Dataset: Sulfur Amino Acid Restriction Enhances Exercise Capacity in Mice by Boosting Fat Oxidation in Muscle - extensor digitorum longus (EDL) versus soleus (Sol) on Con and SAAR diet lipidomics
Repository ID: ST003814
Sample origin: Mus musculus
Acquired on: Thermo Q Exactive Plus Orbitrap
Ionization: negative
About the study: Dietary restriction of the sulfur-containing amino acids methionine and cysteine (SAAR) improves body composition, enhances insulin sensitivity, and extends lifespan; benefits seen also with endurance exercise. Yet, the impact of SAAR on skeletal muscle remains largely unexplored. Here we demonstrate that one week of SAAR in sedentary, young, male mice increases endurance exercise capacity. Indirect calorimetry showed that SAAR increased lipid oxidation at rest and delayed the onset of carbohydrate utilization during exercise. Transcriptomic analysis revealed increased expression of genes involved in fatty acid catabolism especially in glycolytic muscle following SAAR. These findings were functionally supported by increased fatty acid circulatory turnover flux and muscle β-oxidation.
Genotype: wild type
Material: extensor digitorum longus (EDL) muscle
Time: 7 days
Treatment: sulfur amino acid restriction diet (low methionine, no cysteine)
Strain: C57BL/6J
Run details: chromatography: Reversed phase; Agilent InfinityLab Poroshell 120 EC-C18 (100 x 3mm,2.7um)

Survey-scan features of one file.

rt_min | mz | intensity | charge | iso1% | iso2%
15.12 | 645.558 | 6.7e4 | - | - | -
15.12 | 820.796 | 5.8e4 | - | - | -
15.12 | 876.612 | 5.7e4 | - | - | -
15.12 | 204.940 | 5.1e4 | - | - | -
15.12 | 341.161 | 5.0e4 | - | - | -
15.12 | 447.271 | 4.4e4 | - | - | -
15.12 | 407.282 | 4.4e4 | - | - | -
15.12 | 419.240 | 4.3e4 | - | - | -
15.15 | 342.112 | 5.3e4 | - | - | -
15.15 | 369.127 | 5.1e4 | - | - | -
15.15 | 423.112 | 4.9e4 | - | - | -
15.15 | 439.379 | 3.8e4 | - | - | -
15.15 | 581.393 | 3.5e4 | - | - | -
15.17 | 760.283 | 6.1e4 | - | - | -
15.17 | 283.414 | 5.3e4 | - | - | -
15.17 | 763.261 | 4.6e4 | - | - | -
15.17 | 865.580 | 4.1e4 | - | - | -
15.17 | 253.145 | 3.7e4 | - | - | -
15.19 | 451.452 | 1.0e5 | - | - | -
15.19 | 761.915 | 4.4e4 | - | - | -
15.19 | 259.082 | 4.3e4 | - | - | -
15.19 | 331.177 | 3.6e4 | - | - | -
15.19 | 982.773 | 3.3e4 | - | - | -
15.22 | 417.322 | 3.8e4 | - | - | -
15.24 | 849.597 | 1.1e5 | 1 | 60 | -
15.24 | 904.582 | 7.0e4 | 1 | 71 | -
15.24 | 667.517 | 5.8e4 | - | - | -
15.24 | 710.649 | 4.5e4 | - | - | -
15.24 | 217.003 | 3.5e4 | - | - | -
15.26 | 789.541 | 9.6e4 | - | - | -
15.26 | 813.708 | 7.7e4 | - | - | -
15.26 | 951.679 | 6.9e4 | 1 | 59 | -
15.26 | 718.542 | 4.5e4 | - | - | -
15.26 | 786.639 | 3.5e4 | - | - | -
15.29 | 449.361 | 7.2e4 | - | - | -
15.29 | 820.659 | 5.5e4 | - | - | -
15.29 | 523.331 | 3.9e4 | - | - | -
15.29 | 415.234 | 3.7e4 | - | - | -
15.31 | 886.558 | 8.4e4 | - | - | -
15.31 | 790.598 | 6.1e4 | - | - | -
15.31 | 761.932 | 5.5e4 | - | - | -
15.31 | 773.639 | 4.5e4 | - | - | -
15.31 | 295.155 | 4.3e4 | - | - | -
15.31 | 706.959 | 4.3e4 | - | - | -
15.31 | 623.490 | 4.1e4 | - | - | -
15.31 | 217.108 | 3.4e4 | - | - | -
15.31 | 271.192 | 3.4e4 | - | - | -
15.34 | 832.653 | 9.3e4 | - | - | -
15.34 | 875.560 | 8.3e4 | - | - | -
15.34 | 766.614 | 6.5e4 | - | - | -
15.34 | 649.507 | 5.7e4 | - | - | -
15.34 | 780.554 | 5.6e4 | - | - | -
15.34 | 897.644 | 4.5e4 | - | - | -
15.34 | 343.140 | 3.7e4 | - | - | -
15.34 | 201.077 | 3.2e4 | - | - | -
15.36 | 837.541 | 8.5e4 | - | - | -
15.36 | 850.514 | 7.3e4 | - | - | -
15.36 | 664.310 | 7.0e4 | - | - | -
15.36 | 624.577 | 5.3e4 | - | - | -
15.36 | 621.558 | 4.4e4 | - | - | -
15.36 | 831.658 | 4.4e4 | - | - | -
15.38 | 882.668 | 5.6e4 | - | - | -
15.38 | 259.155 | 4.4e4 | - | - | -
15.41 | 807.608 | 7.1e4 | - | - | -
15.41 | 655.593 | 6.8e4 | - | - | -
15.41 | 419.240 | 5.5e4 | - | - | -
15.41 | 821.644 | 4.4e4 | - | - | -
15.43 | 826.559 | 1.0e5 | - | - | -
15.43 | 393.374 | 7.6e4 | - | - | -
15.43 | 453.205 | 5.1e4 | - | - | -
15.43 | 213.113 | 4.3e4 | - | - | -
15.43 | 213.077 | 4.2e4 | - | - | -
15.45 | 283.113 | 6.1e4 | - | - | -
15.45 | 754.668 | 4.5e4 | - | - | -
15.45 | 688.967 | 4.2e4 | - | - | -
15.45 | 301.166 | 3.4e4 | - | - | -
15.48 | 297.135 | 3.7e4 | - | - | -
15.50 | 714.545 | 1.1e5 | 1 | 64 | -
15.50 | 820.775 | 7.7e4 | - | - | -
15.50 | 678.530 | 7.1e4 | - | - | -
15.50 | 729.646 | 4.4e4 | - | - | -
15.50 | 687.573 | 3.5e4 | - | - | -
15.50 | 982.773 | 3.4e4 | - | - | -
15.52 | 834.526 | 7.5e4 | - | - | -
15.52 | 848.808 | 7.5e4 | - | - | -
15.52 | 713.585 | 3.2e4 | - | - | -
15.55 | 685.589 | 7.9e4 | - | - | -
15.55 | 305.023 | 7.6e4 | - | - | -
15.55 | 760.310 | 6.2e4 | - | - | -
15.55 | 895.823 | 5.6e4 | - | - | -
15.55 | 816.656 | 5.5e4 | - | - | -
15.55 | 864.449 | 5.4e4 | - | - | -
15.55 | 818.591 | 5.1e4 | - | - | -
15.55 | 923.854 | 5.1e4 | - | - | -
15.55 | 253.145 | 4.0e4 | - | - | -
15.55 | 323.189 | 3.7e4 | - | - | -
15.57 | 700.548 | 5.2e4 | - | - | -
15.57 | 553.281 | 4.8e4 | - | - | -
15.57 | 759.958 | 4.6e4 | 3 | 178 | -
15.57 | 691.962 | 4.5e4 | - | - | -
